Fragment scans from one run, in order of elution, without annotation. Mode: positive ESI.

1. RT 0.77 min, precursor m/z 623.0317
289.9301	6
290.9136	4
325.2018	7
331.9440	14
351.9495	7
353.9440	5
391.9686	4
393.9627	19
413.9690	11
415.9654	12
455.9818	20
457.9786	7
475.9898	21
477.9851	34
540.0028	88
541.0070	10
558.0140	30
623.0317	100

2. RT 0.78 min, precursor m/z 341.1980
119.0584	7
125.0684	7
131.0573	6
135.0517	7
145.0750	7
149.0709	7
161.0736	11
163.0867	6
167.0677	7
173.1098	8
175.1253	6
177.1047	6
183.0918	8
196.1049	6
209.1009	13
249.1306	6
339.1846	38
341.1984	100

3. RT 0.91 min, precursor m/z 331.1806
105.0395	58
107.0553	77
119.0563	100
121.0721	46
131.0594	45
133.0741	72
135.0537	61
143.0603	81
145.0764	75
147.0546	54
149.0706	49
157.0765	96
159.0571	47
161.0722	71
163.0515	90
171.0943	66
187.0904	48
209.1134	57

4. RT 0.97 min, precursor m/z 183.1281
72.0439	100
83.0154	5
84.9248	12
97.9381	15
100.9003	7
104.0310	5
113.9356	18
129.0440	6
134.9842	4
140.9968	12
153.0479	6
158.9477	5
159.9453	4
165.0447	5
176.9592	5

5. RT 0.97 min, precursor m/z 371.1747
91.0198	8
93.0383	8
105.0380	10
109.0697	8
119.0571	11
121.0720	12
131.0594	14
135.0549	7
145.0768	8
149.0709	8
161.0737	8
173.0753	9
197.1125	7
355.1782	12
356.2484	8
369.1613	10
369.1906	9
371.1737	100

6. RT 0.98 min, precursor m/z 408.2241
95.0542	3
119.0567	7
131.0591	4
133.0360	3
136.0842	3
145.0760	4
157.0768	3
164.0869	3
185.1114	3
211.0970	3
354.2338	13
390.2115	100
391.2145	20
392.2091	23
393.2124	3
405.1812	3
406.1828	6
406.2524	3

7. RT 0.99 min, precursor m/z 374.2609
107.0554	5
119.0566	11
131.0581	7
133.0733	7
145.0764	10
147.0540	5
155.0641	5
163.0492	6
166.0632	6
167.0673	5
171.0941	5
173.1104	5
175.0523	6
177.0674	7
189.0686	5
356.2502	5
372.1785	8
374.2615	100

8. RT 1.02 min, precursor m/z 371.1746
81.0349	3
95.0179	3
95.0522	3
109.0716	5
145.0743	6
147.0546	4
147.0916	5
149.0721	3
157.0775	4
163.0483	4
171.0574	3
197.1139	3
213.1069	4
315.1474	4
355.1750	3
369.1577	3
369.1956	6
371.1750	100

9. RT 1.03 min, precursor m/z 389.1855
119.0553	4
135.0168	5
149.0713	7
163.0507	6
173.0725	5
175.0521	7
245.0973	4
305.1311	4
317.1610	6
327.2217	8
341.1606	6
357.1566	14
359.1788	4
369.1576	4
371.1769	9
373.1968	4
387.1695	29
389.1851	100

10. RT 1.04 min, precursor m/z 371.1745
93.0374	4
119.0557	5
145.0761	6
147.0179	3
147.0553	4
157.0787	7
159.0548	3
161.0708	3
173.0791	3
173.1109	3
187.0867	3
191.0858	3
337.1663	4
353.1655	3
355.1797	7
369.1593	4
369.1933	6
371.1743	100

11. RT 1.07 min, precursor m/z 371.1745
100.9401	4
107.0560	4
135.0528	4
143.0578	5
145.0780	5
147.0935	3
148.0613	3
151.0499	4
159.0587	4
161.0710	6
168.0513	3
173.0735	3
239.0458	3
313.9206	5
355.1787	6
369.1618	5
369.1956	8
371.1738	100

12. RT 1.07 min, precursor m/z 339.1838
95.0525	34
99.0111	32
109.0338	52
121.0735	28
133.0737	51
139.0856	28
143.0587	31
145.0767	55
147.0901	27
155.0617	27
157.0762	32
159.0573	41
161.0716	26
169.0778	30
173.0750	39
177.1040	36
189.1065	26
339.1826	100

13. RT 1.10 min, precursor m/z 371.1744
95.0530	3
105.0378	4
119.0566	6
123.0508	3
135.0529	5
137.0314	3
147.0580	3
149.0696	3
151.0912	3
177.0690	3
185.1093	2
299.1433	3
328.2282	3
341.1647	3
353.1668	3
355.1767	5
369.1907	4
371.1743	100

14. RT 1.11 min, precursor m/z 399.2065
99.0106	4
109.0349	4
119.0556	5
121.0353	4
125.0314	4
135.0903	4
147.0537	6
159.0530	4
177.1099	4
189.0706	4
199.1260	4
290.9187	4
339.1821	17
341.1985	8
343.1888	5
357.1841	4
397.1883	4
399.2061	100

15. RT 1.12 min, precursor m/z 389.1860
131.0577	7
135.0526	4
157.0785	6
163.0537	5
189.0672	5
315.1444	5
327.2197	19
329.1546	4
341.1253	6
341.1625	5
343.1430	5
355.1789	5
357.1604	4
371.1813	8
373.1904	9
387.1696	31
387.2490	4
389.1854	100

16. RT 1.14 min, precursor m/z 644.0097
289.1251	4
323.1859	10
325.2036	100
326.2074	16
327.2191	33
328.2237	9
337.1662	3
339.1828	34
340.1862	9
341.1991	60
342.2032	20
343.1810	8
343.2113	12
344.2173	4
355.1714	2
357.1968	3
359.2021	3
644.0090	3

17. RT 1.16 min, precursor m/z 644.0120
307.0853	2
323.1882	6
324.1174	2
325.2027	100
326.2086	23
327.2187	40
328.2234	7
339.1827	26
340.1849	10
341.1980	61
342.2014	15
343.1829	6
343.2117	10
344.2080	3
389.1830	2
405.1901	3
489.1136	2
644.0135	7

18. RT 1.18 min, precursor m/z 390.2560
107.0538	25
131.0585	22
133.0745	32
143.0588	22
145.0754	41
157.0746	21
163.0521	27
165.0695	22
175.0525	30
177.0684	39
185.1100	43
231.1227	22
329.1614	23
357.1554	34
371.1788	66
387.1707	22
388.1721	47
390.2540	100

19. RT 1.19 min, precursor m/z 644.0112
313.2504	7
323.1852	10
325.2039	100
326.2050	24
327.2181	47
328.2241	6
337.1633	5
339.1829	34
340.1877	10
341.1979	65
342.2014	15
343.1800	8
343.2116	18
344.1816	3
345.2253	4
357.1934	6
371.1739	3
644.0052	7

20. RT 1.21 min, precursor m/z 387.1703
119.0561	13
149.0694	8
157.0780	8
161.0747	9
175.0517	8
177.0683	10
185.0756	7
187.1249	7
219.0801	12
325.2014	22
327.2140	14
355.1798	12
357.1554	10
369.1670	8
371.1691	7
385.1530	10
385.2226	9
387.1704	100

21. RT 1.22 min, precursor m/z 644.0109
203.1295	2
283.0185	2
313.2474	4
323.1867	11
324.1869	4
325.2029	100
326.2053	25
327.2191	42
328.2210	7
337.1674	4
339.1842	33
340.1854	9
341.1985	69
342.2039	9
343.2065	13
345.2312	5
642.3589	3
644.0166	5

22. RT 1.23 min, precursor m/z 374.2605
95.0528	19
105.0384	30
121.0359	14
133.0376	17
133.0741	22
143.0592	14
151.0486	17
159.0927	26
161.0741	20
163.0509	21
166.0618	28
171.0938	23
177.0692	68
203.1212	14
315.1444	17
372.1765	44
372.2676	15
374.2599	100

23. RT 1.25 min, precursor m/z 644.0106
323.1854	7
324.1903	4
325.2030	100
326.2048	24
327.2164	37
328.2175	8
329.2244	3
337.1668	3
339.1825	24
340.1881	9
341.1981	66
342.2019	12
343.1775	5
343.2116	9
344.2210	3
345.2312	3
357.1985	3
644.0063	5

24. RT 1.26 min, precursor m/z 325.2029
109.0318	5
110.9440	6
119.0534	10
121.0359	10
121.0722	6
131.0592	6
133.0734	6
135.0556	7
145.0761	6
149.0716	7
159.0547	5
159.0924	6
161.1107	6
169.0777	10
179.0639	5
201.1066	7
323.1857	16
325.2032	100

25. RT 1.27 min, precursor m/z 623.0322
289.9300	5
290.9133	4
325.2014	6
331.9438	9
351.9521	6
353.9467	5
393.9629	19
395.9584	4
413.9707	12
415.9666	12
455.9819	16
457.9787	4
475.9900	19
477.9850	32
540.0044	92
541.0061	11
558.0148	33
623.0316	100

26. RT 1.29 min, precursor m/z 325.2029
83.0141	4
95.0523	5
105.0396	12
123.0548	5
123.0907	7
131.0606	6
135.0512	5
137.0697	4
141.0424	5
151.0877	5
163.0899	4
187.0900	4
188.0961	4
211.9934	5
244.8986	7
249.1073	5
323.1848	9
325.2034	100

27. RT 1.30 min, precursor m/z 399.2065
99.0115	3
115.9321	4
133.9409	4
145.0723	4
149.0727	5
153.0679	4
155.0640	4
161.0733	9
175.0498	5
175.0865	4
187.0898	5
189.0300	3
255.0777	3
339.1828	14
341.1366	5
341.2021	9
357.1937	5
399.2068	100

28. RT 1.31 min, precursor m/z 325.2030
107.0545	6
111.0509	5
119.0581	9
121.0372	6
121.0751	10
135.0510	6
143.0620	5
147.0899	6
149.0363	5
161.0755	9
163.0529	5
165.0694	5
175.1259	5
191.0859	5
201.1151	5
207.0994	7
323.1893	7
325.2043	100

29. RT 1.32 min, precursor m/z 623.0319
289.9302	4
325.2023	4
331.9428	8
351.9511	6
393.9629	14
395.9604	3
413.9708	12
415.9659	11
455.9820	13
457.9781	5
475.9899	15
477.9854	28
540.0036	73
541.0079	9
558.0148	25
623.0318	100

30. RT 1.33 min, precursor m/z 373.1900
93.0378	3
105.0409	5
119.0552	3
135.0533	4
145.0756	5
189.0669	5
189.1053	3
205.1140	4
213.1435	4
216.1521	3
247.1161	4
259.1167	3
303.1459	4
343.1830	3
355.1830	4
371.1741	53
371.2598	19
373.1902	100

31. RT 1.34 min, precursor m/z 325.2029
81.0346	6
105.0374	7
107.0203	4
107.0540	8
117.0401	4
119.0570	5
121.0347	5
127.0481	4
141.0668	6
142.0494	6
143.0601	5
147.0931	9
157.0760	5
158.0865	5
161.0372	5
199.1251	7
323.1903	11
325.2027	100

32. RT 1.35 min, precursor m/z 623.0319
287.9372	4
289.9324	5
325.2011	5
331.9419	9
351.9509	7
353.9501	4
393.9626	18
413.9706	13
415.9662	11
455.9822	17
457.9811	5
475.9907	18
477.9847	31
540.0043	80
541.0067	8
558.0134	29
559.0162	4
623.0316	100

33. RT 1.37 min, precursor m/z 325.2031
105.0401	6
119.0554	10
135.0528	5
142.0501	5
143.0587	6
145.0730	7
151.0871	6
152.1188	5
155.0500	4
181.0764	5
183.0938	6
185.1129	8
191.0490	5
204.8707	4
212.0285	5
323.1845	8
325.2029	100

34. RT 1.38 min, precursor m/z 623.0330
289.9315	5
325.2025	5
331.9420	8
351.9513	7
353.9494	5
393.9622	20
413.9697	12
415.9653	11
455.9831	16
457.9802	6
475.9896	16
477.9843	29
540.0038	84
541.0071	8
558.0157	23
623.0317	100

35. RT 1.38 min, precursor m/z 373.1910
81.0349	3
93.0369	5
95.0522	4
105.0393	4
119.0546	4
151.1232	5
169.0831	3
175.0876	6
205.1147	3
247.1114	4
251.1648	3
259.1118	3
341.1615	3
343.1777	3
357.1953	4
371.1748	37
371.2589	12
373.1888	100

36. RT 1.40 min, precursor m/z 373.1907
95.0159	4
95.0533	8
105.0377	6
107.0546	3
109.0706	4
119.0556	6
123.0513	5
145.0734	3
161.0726	5
247.0697	3
247.9178	3
259.1102	5
270.9552	3
355.1814	4
357.1920	3
371.1743	41
371.2610	4
373.1907	100

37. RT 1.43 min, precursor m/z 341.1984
109.0695	5
121.0719	5
143.0589	9
145.0741	6
149.0706	12
155.0604	6
157.0745	8
161.0712	5
168.0662	5
171.0923	6
187.0904	5
190.1036	6
197.1118	5
214.2107	5
247.9168	6
279.1103	5
339.1831	29
341.1982	100

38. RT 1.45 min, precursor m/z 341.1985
81.0373	5
105.0393	7
119.0570	4
131.0559	7
135.0894	6
145.0775	4
147.0560	7
159.0918	5
171.0928	5
183.0951	7
197.1156	5
199.0858	5
201.1086	5
253.0533	5
276.9273	5
323.1846	5
339.1840	33
341.1982	100

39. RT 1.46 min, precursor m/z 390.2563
105.0391	12
119.0543	15
133.0731	16
145.0748	18
149.0704	14
151.0512	24
157.0770	20
159.0918	12
163.0506	18
171.0967	11
173.0733	13
173.1099	22
175.0547	15
175.0886	19
177.0687	100
185.1102	17
213.1074	18
390.2570	22

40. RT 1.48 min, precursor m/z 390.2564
107.0547	18
119.0551	22
121.0716	17
131.0581	22
145.0752	22
151.0503	17
157.0773	14
159.0922	18
161.0710	15
163.0521	26
171.0933	14
175.0535	16
177.0693	100
185.1107	22
187.0909	14
213.1097	14
231.1200	15
390.2568	21

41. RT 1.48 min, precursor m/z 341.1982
91.0182	5
105.0392	11
107.0543	4
109.0333	5
109.0727	5
133.0744	6
137.0694	5
145.0758	6
146.9874	4
155.0610	6
161.0713	7
171.0927	6
185.0254	4
187.1288	5
248.0697	5
339.1467	6
339.1829	35
341.1990	100

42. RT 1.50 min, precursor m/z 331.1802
91.0211	54
93.0369	55
105.0386	100
107.0544	58
119.0561	51
131.0578	45
133.0746	57
143.0593	48
145.0753	59
147.0547	57
149.0732	45
157.0779	45
159.0928	57
163.0536	52
171.0957	44
175.0526	47
183.0937	45
197.1127	46

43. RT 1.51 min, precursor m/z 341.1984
109.0344	8
123.0896	4
125.0336	5
131.0589	4
135.0518	5
147.0954	6
149.0722	7
159.0928	4
163.0496	6
169.0767	7
175.0961	5
197.1123	4
201.1066	5
211.0473	6
255.1897	5
293.1239	4
339.1845	37
341.1985	100

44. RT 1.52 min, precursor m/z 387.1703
107.0552	18
133.0735	27
157.0787	22
163.0506	21
175.0533	25
177.0701	54
185.1142	21
247.1116	21
325.2031	56
327.2183	39
341.1237	18
355.1452	45
369.1602	23
370.1706	32
371.1744	44
385.1526	36
385.2241	30
387.1695	100

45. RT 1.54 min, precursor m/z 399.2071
99.0121	2
105.0396	3
115.9288	4
119.0554	2
121.0697	2
133.9501	2
145.0763	2
159.0878	3
163.0525	2
180.9933	2
185.0782	3
191.0840	2
339.1819	11
340.1835	4
341.1970	8
357.1915	2
397.2028	2
399.2072	100

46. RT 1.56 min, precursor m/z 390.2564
119.0565	31
133.0742	22
135.0549	26
145.0767	29
157.0777	21
159.0929	26
163.0509	23
175.0517	17
177.0697	38
185.1112	16
187.0895	17
191.0872	25
199.0909	18
203.0878	16
213.1060	19
229.1028	23
371.1710	35
390.2562	100

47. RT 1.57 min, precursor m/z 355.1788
105.0400	26
107.0563	30
117.0395	21
119.0555	19
125.0298	17
131.0572	26
133.0722	17
145.0755	32
149.0760	18
151.0470	17
156.0667	21
157.0783	21
171.0973	25
176.0618	19
183.0917	17
195.0937	22
211.1359	16
355.1811	100

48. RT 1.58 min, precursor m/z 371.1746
105.0378	9
121.0731	5
135.0892	9
145.0769	8
147.0927	6
161.0726	9
163.0949	8
169.0801	6
171.0932	9
175.0860	8
193.0762	5
213.0730	5
327.1433	6
328.2218	6
341.1606	6
369.1577	15
369.1951	12
371.1741	100

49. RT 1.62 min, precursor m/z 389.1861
105.0384	10
131.0592	7
133.0375	6
145.0731	9
147.0888	9
171.0930	7
173.0731	10
189.1059	7
243.0832	8
314.2359	9
327.2187	14
359.1778	8
369.1582	10
371.2560	8
372.1779	8
373.1904	10
387.1724	41
389.1861	100

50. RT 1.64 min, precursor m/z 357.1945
105.0400	9
119.0572	5
131.0590	4
133.0751	4
135.0523	4
143.0582	5
145.0738	10
147.0906	7
157.0773	12
161.0718	4
169.0788	6
171.0938	6
183.0971	6
191.1229	5
209.1165	4
343.1770	15
355.1796	41
357.1942	100

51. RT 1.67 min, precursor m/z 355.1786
84.9246	9
119.0583	17
133.0744	12
135.0510	10
135.0887	9
145.0765	12
147.0544	9
147.0936	20
153.0661	9
157.0765	8
169.0597	9
175.0903	12
182.0925	9
199.1297	8
352.9216	9
353.1641	13
353.1989	12
355.1779	100

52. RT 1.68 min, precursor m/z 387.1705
135.0529	11
143.0580	11
159.0923	11
177.0674	11
213.0739	11
233.0644	10
241.1073	13
325.2058	60
326.2091	22
327.2187	61
328.2193	13
341.1214	14
341.1731	14
345.2311	14
385.1565	28
385.2241	34
385.2682	12
387.1698	100

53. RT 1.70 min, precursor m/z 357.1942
91.0212	5
107.0540	5
133.0739	7
145.0749	5
147.0902	5
157.0768	7
159.0937	5
169.0798	5
175.0893	6
183.0953	5
211.0871	5
219.0965	5
253.1768	6
343.1734	5
355.1446	5
355.1775	35
355.2162	13
357.1943	100

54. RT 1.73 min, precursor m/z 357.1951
93.0373	4
105.0391	6
119.0570	6
131.0583	6
133.0751	5
145.0714	5
147.0901	5
155.0573	5
159.0908	4
161.0706	6
182.0886	4
197.1117	3
211.1326	4
215.1236	4
281.1756	3
355.1783	14
355.2137	9
357.1937	100

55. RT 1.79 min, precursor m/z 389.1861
105.0398	19
107.0564	8
155.0603	6
157.0752	6
159.0968	5
161.0742	6
169.0770	6
199.1288	5
327.2149	12
328.2214	6
341.1649	11
343.1824	5
345.1978	6
359.1871	7
371.1784	7
373.1918	10
387.1725	28
389.1864	100

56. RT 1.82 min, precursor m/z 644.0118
315.1481	2
323.1842	5
324.1935	5
325.2033	100
326.2074	18
327.2203	37
328.2232	12
337.1704	2
339.1831	41
340.1856	7
341.1980	65
342.2036	11
343.2093	10
344.1937	3
344.2155	4
345.2296	2
357.1948	9
644.0065	6

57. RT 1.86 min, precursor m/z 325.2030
91.0199	6
119.0575	5
121.0703	7
131.0595	5
133.0770	6
135.0901	6
147.0506	6
159.0903	6
161.1090	8
167.0663	6
175.0874	5
179.0859	6
204.8696	7
256.0410	5
323.1876	12
325.2026	100

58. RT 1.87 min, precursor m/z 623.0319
287.9369	4
289.9311	5
325.2029	5
331.9430	8
351.9523	7
393.9642	17
413.9694	10
415.9669	11
455.9822	15
457.9761	5
475.9904	18
477.9851	27
540.0038	76
541.0059	9
558.0147	25
623.0316	100

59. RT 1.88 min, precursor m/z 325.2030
84.9247	5
91.0225	4
107.0559	8
119.0561	4
121.0719	6
134.0763	5
135.0900	5
143.0603	7
144.0666	5
145.0754	9
157.0729	4
173.0767	4
173.1083	5
183.0130	5
240.8918	5
255.0141	5
323.1859	17
325.2027	100

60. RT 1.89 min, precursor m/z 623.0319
287.9344	4
289.9313	6
325.2017	5
331.9438	8
351.9496	6
393.9638	17
395.9592	4
413.9700	10
415.9655	11
455.9828	13
457.9760	5
475.9889	15
477.9856	28
540.0034	83
541.0037	9
558.0150	30
623.0319	100

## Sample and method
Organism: Sarcophyton glaucum
MS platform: maXis
Study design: Extracts of soft corals collected around an island in Indonesia were profiled by LC-MS/MS for molecular networking of diterpenoids such as cembranes. Samples are individual coral colonies plus reference samples, with no experimental intervention.
Run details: method: C18 reverse phase, ESI positive, maXis; material: soft coral, dried; setting: marine, 5-30 m depth; extract: dichloromethane-methanol (1:1)
Study: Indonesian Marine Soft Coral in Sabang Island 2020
